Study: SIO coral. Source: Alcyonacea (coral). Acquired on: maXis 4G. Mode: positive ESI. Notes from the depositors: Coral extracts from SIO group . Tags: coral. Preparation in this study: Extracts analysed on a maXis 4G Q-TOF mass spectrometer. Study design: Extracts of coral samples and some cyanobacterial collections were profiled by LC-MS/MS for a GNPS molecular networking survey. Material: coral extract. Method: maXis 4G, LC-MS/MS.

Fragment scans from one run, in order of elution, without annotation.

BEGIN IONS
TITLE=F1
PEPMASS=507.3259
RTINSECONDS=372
507.3277 100
435.2336 5
381.1930 6
233.0764 6
230.1113 4
171.0650 5
155.0697 5
133.0857 10
127.0336 6
104.1076 10
END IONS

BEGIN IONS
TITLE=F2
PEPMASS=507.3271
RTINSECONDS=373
507.3281 100
461.7003 5
435.2330 5
421.2215 5
382.1933 4
381.2017 4
371.2243 4
261.1214 7
243.1198 8
171.0611 4
156.0721 4
111.0530 6
END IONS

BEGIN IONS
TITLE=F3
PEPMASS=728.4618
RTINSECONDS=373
728.4604 100
726.6647 5
725.4965 4
642.3604 4
641.3474 6
632.4147 3
463.2616 6
371.2126 6
353.1962 5
331.1739 4
311.0585 5
199.0951 6
180.0877 5
137.0175 5
END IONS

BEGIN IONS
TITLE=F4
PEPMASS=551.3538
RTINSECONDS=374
551.3544 100
549.5280 5
531.3870 4
466.2470 3
465.2448 12
425.2120 3
379.1226 4
377.1089 4
311.1884 4
303.1440 2
243.1116 5
215.0863 5
171.0623 4
156.0840 7
142.0544 5
END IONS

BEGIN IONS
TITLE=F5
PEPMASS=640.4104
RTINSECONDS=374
640.4107 100
637.4626 4
554.3103 3
553.2952 5
419.2294 3
375.2029 5
342.2140 3
341.2079 6
321.2311 4
274.1372 4
271.1496 3
243.1186 4
214.1222 3
199.0951 6
189.0804 3
188.0604 4
171.0583 8
END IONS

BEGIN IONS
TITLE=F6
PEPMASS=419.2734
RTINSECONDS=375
419.2746 100
347.1825 7
135.1173 8
127.0322 7
END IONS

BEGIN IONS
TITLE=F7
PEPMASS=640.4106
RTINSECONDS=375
640.4115 100
554.2954 3
553.3085 7
391.1899 3
375.2067 3
371.2068 12
343.2241 3
341.2054 3
287.1405 4
271.1623 3
243.1227 4
199.0934 5
171.0652 5
169.0824 5
156.0704 3
155.0696 3
123.0697 4
END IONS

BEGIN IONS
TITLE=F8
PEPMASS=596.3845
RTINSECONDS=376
596.3824 100
523.2751 5
509.2709 6
469.2420 6
353.1996 4
347.1655 8
336.2765 5
331.1718 6
271.1024 5
243.1210 11
241.0366 4
200.0996 7
185.0822 4
155.0669 4
127.0347 4
END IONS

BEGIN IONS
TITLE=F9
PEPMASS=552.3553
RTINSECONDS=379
552.3553 100
434.8904 17
339.9380 17
259.1137 12
205.0910 17
END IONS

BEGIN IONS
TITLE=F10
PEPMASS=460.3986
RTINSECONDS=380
460.3982 100
458.3759 5
442.3181 6
441.3158 14
315.1703 5
302.1910 8
236.1480 8
200.1334 8
175.0948 6
149.0945 6
END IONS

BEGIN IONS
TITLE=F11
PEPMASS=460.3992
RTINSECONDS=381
460.3978 100
457.2927 6
441.3225 5
406.2096 7
337.1633 6
331.1725 7
315.1801 8
236.1550 9
201.1094 7
144.0849 5
121.0654 10
END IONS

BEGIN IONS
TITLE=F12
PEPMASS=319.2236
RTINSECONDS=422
319.2222 100
275.2064 4
END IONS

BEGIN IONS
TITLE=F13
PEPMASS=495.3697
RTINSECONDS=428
492.3230 6
413.2628 10
380.3044 6
326.2026 6
322.1974 6
321.1949 35
304.1914 15
303.1817 100
285.1720 12
267.1652 16
229.2088 6
207.0914 15
187.1440 8
171.1160 8
END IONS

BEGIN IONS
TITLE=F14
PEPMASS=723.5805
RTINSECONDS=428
532.3939 7
531.3784 8
515.4028 8
514.3848 26
513.3800 14
511.1578 8
496.3743 16
495.3735 38
429.2589 8
369.2345 11
339.2037 8
322.1979 16
321.1954 29
305.2155 9
304.1842 23
303.1823 100
286.1775 11
285.1727 32
268.1748 5
267.1631 13
176.0829 8
END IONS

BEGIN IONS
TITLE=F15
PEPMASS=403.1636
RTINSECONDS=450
403.1695 10
401.1723 8
322.2430 9
321.2391 100
321.1936 5
300.2644 5
299.2566 32
296.2102 7
294.2117 8
294.1855 7
293.2073 30
275.1931 6
271.2255 11
253.2160 9
227.1764 7
218.1991 8
149.0236 9
141.0536 6
127.1119 7
END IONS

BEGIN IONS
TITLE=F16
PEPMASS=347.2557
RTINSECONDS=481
347.2548 100
286.1329 4
270.9585 4
180.0959 4
100.0735 4
END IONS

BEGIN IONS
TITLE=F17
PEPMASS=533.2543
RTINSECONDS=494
533.2540 100
531.2439 3
518.2440 3
506.2681 6
505.2635 7
504.2009 5
490.2336 7
475.2404 5
474.2421 10
462.2708 8
461.2661 11
461.2302 11
460.2253 5
460.1912 4
459.2225 3
447.2463 3
447.2094 5
446.2502 6
445.2444 8
431.2215 5
405.2245 4
399.1923 5
331.2181 7
313.2070 4
257.2376 4
253.1030 3
207.1383 5
194.0862 5
190.1336 5
180.1467 5
END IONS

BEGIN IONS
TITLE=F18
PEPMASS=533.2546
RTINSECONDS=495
533.2529 100
531.3931 5
506.2708 6
505.2635 17
504.1792 6
490.2290 7
489.2839 6
475.2413 12
474.2413 15
462.2688 12
461.2686 16
445.1966 9
427.7359 10
385.2703 7
207.1727 8
END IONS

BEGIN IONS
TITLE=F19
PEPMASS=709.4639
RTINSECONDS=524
709.4648 100
707.4601 2
707.3453 2
705.4859 2
667.4086 6
403.3207 4
235.1544 3
157.0983 5
END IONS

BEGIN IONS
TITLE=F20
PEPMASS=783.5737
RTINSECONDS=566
781.4621 3
414.2657 13
413.2664 56
395.3041 6
394.2979 22
393.2964 100
371.3269 3
353.2252 3
319.1451 2
302.1434 2
301.1425 6
287.1644 2
189.0138 2
171.0050 4
END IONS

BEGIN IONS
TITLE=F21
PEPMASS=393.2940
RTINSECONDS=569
393.2951 10
391.3763 9
391.2821 64
167.0343 17
163.1484 9
159.1178 5
151.0341 4
150.0252 23
149.0214 100
END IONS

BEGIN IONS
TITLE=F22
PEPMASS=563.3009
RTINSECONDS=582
563.3019 100
561.3201 7
561.2739 6
536.2723 16
535.2972 17
535.2805 15
535.2072 6
534.2598 5
519.2557 7
518.2672 8
517.2518 8
508.2626 11
507.2781 7
507.2368 7
503.2317 7
463.2894 4
462.2481 10
461.2345 11
460.2284 5
449.2322 5
447.2201 16
435.2547 15
432.1751 7
419.1714 6
406.2121 4
405.2094 6
313.2737 7
295.2216 7
END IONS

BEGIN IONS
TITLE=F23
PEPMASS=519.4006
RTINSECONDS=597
519.4008 100
517.3904 4
442.2993 4
441.2933 7
292.1992 3
291.1913 12
270.3202 4
232.1359 6
216.1828 4
207.0951 5
192.1129 4
149.0960 3
END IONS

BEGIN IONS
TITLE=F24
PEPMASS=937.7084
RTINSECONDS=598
522.5911 8
521.4058 35
520.4055 43
519.6798 8
519.4003 100
494.5702 6
313.2803 5
292.1954 8
291.1931 12
221.1151 7
END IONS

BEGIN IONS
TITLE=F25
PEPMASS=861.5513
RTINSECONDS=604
787.4838 4
750.4343 6
749.4268 17
733.4381 4
731.4114 4
694.3660 7
693.3661 9
675.3553 5
637.2983 11
620.2964 4
563.2195 3
528.3003 11
527.3005 30
527.2551 3
472.2377 19
471.2364 32
442.2970 19
441.2967 100
441.2301 6
416.1756 4
415.1734 37
366.1895 4
309.1966 5
219.1692 7
205.1155 9
164.1140 11
163.1136 13
149.0646 9
END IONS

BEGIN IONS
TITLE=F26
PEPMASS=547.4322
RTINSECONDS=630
547.4318 100
545.4149 6
319.2205 4
293.2105 1
292.2013 2
291.1910 14
147.1132 2
114.0998 2
END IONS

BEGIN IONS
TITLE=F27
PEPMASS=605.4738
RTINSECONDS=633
605.4750 100
603.4789 4
603.4222 9
447.3586 5
352.2570 6
349.2334 6
335.2336 3
334.2391 6
313.2779 6
311.2482 5
293.2049 10
252.1586 6
237.2202 5
197.1078 5
END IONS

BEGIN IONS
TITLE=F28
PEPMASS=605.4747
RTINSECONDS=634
605.4758 100
603.4602 31
603.3912 8
550.4863 6
334.2366 5
325.2883 12
313.2711 10
293.2113 9
291.1892 5
191.1829 5
95.0823 5
END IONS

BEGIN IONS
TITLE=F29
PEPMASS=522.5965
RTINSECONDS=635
522.5944 100
519.4176 7
491.4281 5
END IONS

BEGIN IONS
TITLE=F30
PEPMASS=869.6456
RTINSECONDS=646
869.6473 100
868.1193 7
867.6264 15
866.5576 10
813.6461 5
812.6369 8
703.4971 5
603.4404 11
602.4520 18
601.4410 35
600.4310 13
599.4274 36
593.2666 17
592.2673 10
560.4395 7
418.2558 6
309.2340 11
291.2446 7
291.1896 16
261.1736 7
255.1638 6
224.2048 6
221.1430 8
203.1249 9
175.1326 7
165.1235 6
157.1230 8
155.0947 6
123.0762 7
END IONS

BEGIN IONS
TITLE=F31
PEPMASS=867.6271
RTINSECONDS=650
867.6310 100
865.6028 9
864.6511 6
829.6462 4
601.4340 4
600.4327 11
599.4300 30
598.4124 13
597.4110 16
594.2703 8
593.2865 5
591.2465 5
576.4345 5
560.4308 9
475.2821 4
395.2794 5
319.2076 4
309.2397 5
293.1957 5
292.1952 6
291.1889 7
279.1806 6
261.1629 5
233.1725 4
227.2047 5
203.1264 9
174.1222 6
155.1046 4
147.0770 6
141.0989 5
117.0935 6
END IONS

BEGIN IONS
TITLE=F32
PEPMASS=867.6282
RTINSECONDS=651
867.6303 100
865.6187 5
828.6503 6
813.6838 4
787.5729 4
601.4507 4
600.4258 14
599.4259 42
598.4183 12
597.4148 12
594.2868 4
593.2570 5
575.4277 5
560.4422 5
534.3352 3
533.3223 4
332.2157 5
331.2286 5
313.2083 6
291.1902 17
233.1812 4
224.2146 8
223.1978 4
217.1954 4
203.1305 6
151.1453 5
147.1069 4
117.0914 5
113.0980 5
END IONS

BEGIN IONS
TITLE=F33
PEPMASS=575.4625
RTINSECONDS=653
575.4619 100
573.4476 13
334.2378 7
320.2244 10
319.2198 44
318.2392 5
282.3015 7
280.2317 5
279.2316 7
272.2209 6
107.0824 5
95.0986 8
END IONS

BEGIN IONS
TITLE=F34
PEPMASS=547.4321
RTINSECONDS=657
547.4315 100
545.3875 4
320.2299 8
319.2242 60
319.1730 5
END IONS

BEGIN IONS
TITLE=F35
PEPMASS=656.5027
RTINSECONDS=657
654.4988 7
601.4380 10
580.4659 7
579.4679 14
549.3263 7
547.3674 10
546.3782 19
544.3647 19
512.1217 8
468.3550 12
467.3340 48
434.2605 12
432.2423 9
394.2590 9
356.2061 18
355.2101 27
320.1093 6
282.1272 18
264.1245 7
244.0830 6
243.0862 14
236.1541 8
227.0890 6
226.0788 16
225.0755 100
207.0655 24
197.0805 17
192.1380 6
190.1219 9
189.0519 26
180.0717 9
179.0705 25
161.0594 19
134.0685 8
133.0648 12
109.0973 8
END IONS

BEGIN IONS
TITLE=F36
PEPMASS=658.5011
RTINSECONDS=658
658.4962 47
656.4876 18
655.4590 3
655.3503 3
601.4403 9
579.4595 5
549.3427 6
546.3688 10
545.3406 7
544.3517 5
489.3144 13
468.3404 6
467.3337 21
437.2125 4
435.2516 3
434.2523 14
432.2327 3
399.2527 4
377.1932 8
356.2102 11
355.2105 28
337.2123 3
245.0843 6
243.0882 8
235.1320 5
226.0762 8
226.0283 4
225.0750 100
207.0640 16
197.0820 14
192.1334 3
189.0546 15
179.0701 20
161.0599 12
133.0651 8
108.0537 5
END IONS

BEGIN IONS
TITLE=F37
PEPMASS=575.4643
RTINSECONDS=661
575.4638 100
573.4481 24
321.2245 6
319.2806 7
319.2224 40
292.2081 9
291.1934 8
201.1604 6
166.1639 6
END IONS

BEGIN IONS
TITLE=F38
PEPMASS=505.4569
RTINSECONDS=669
505.4575 100
503.3904 6
254.2499 8
END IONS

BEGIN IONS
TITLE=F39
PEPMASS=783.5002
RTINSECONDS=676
783.5000 100
781.5469 4
779.5538 3
739.9672 2
602.3590 2
601.3577 2
586.3805 2
585.3218 3
545.3383 2
404.2476 3
403.2419 2
295.8541 3
284.7122 3
221.1197 2
199.1296 2
181.1177 2
165.1289 3
151.1131 2
125.0937 2
END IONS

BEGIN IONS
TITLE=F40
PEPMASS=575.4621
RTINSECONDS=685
575.4625 100
573.5717 3
573.4341 3
348.2536 4
347.2531 20
321.2261 6
320.2264 8
319.2219 38
298.2462 3
251.2080 4
218.1943 3
END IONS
